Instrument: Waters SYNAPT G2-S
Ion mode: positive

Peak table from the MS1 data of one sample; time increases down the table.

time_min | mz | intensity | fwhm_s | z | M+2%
2.06 | 127.040 | 3.7e3 | 21 | - | -
2.06 | 236.092 | 3.3e3 | 43 | - | -
2.06 | 194.081 | 3.2e3 | 29 | - | -
2.14 | 197.129 | 2.2e4 | 17 | - | -
2.14 | 144.081 | 1.9e4 | 34 | - | -
2.14 | 383.131 | 1.6e4 | 13 | - | -
2.14 | 241.105 | 1.6e4 | 33 | - | -
2.14 | 272.093 | 1.5e4 | 26 | 1 | -
2.14 | 423.126 | 8.0e3 | 21 | - | -
2.14 | 195.064 | 7.5e3 | 26 | - | -
2.14 | 316.212 | 7.5e3 | 13 | - | -
2.14 | 445.163 | 6.2e3 | 17 | - | -
2.14 | 403.157 | 6.1e3 | 21 | - | -
2.14 | 311.147 | 6.0e3 | 41 | - | -
2.14 | 293.115 | 5.3e3 | 24 | - | -
2.14 | 209.116 | 4.7e3 | 29 | - | -
2.14 | 229.087 | 4.7e3 | 17 | - | -
2.14 | 197.080 | 4.4e3 | 29 | - | -
2.14 | 429.172 | 3.6e3 | 38 | - | -
2.14 | 214.087 | 3.2e3 | 26 | - | -
2.20 | 395.095 | 6.1e4 | 22 | - | -
2.20 | 147.045 | 2.9e4 | 29 | - | -
2.20 | 183.081 | 2.9e4 | 12 | - | -
2.20 | 381.115 | 2.5e4 | 22 | 1 | -
2.20 | 245.093 | 2.4e4 | 17 | - | -
2.20 | 263.102 | 1.4e4 | 38 | - | -
2.20 | 439.157 | 1.3e4 | 26 | - | -
2.20 | 379.099 | 1.1e4 | 26 | - | -
2.20 | 137.060 | 1.0e4 | 33 | - | -
2.20 | 119.050 | 9.1e3 | 22 | - | -
2.20 | 133.103 | 8.8e3 | 24 | - | -
2.20 | 179.070 | 8.1e3 | 17 | - | -
2.20 | 393.079 | 7.4e3 | 36 | - | -
2.20 | 156.102 | 6.9e3 | 22 | - | -
2.20 | 119.086 | 6.6e3 | 17 | - | -
2.20 | 177.164 | 5.8e3 | 29 | - | -
2.20 | 205.085 | 5.6e3 | 26 | - | -
2.20 | 165.071 | 4.7e3 | 21 | - | -
2.20 | 205.123 | 4.1e3 | 26 | - | -
2.20 | 225.074 | 3.7e3 | 50 | - | -
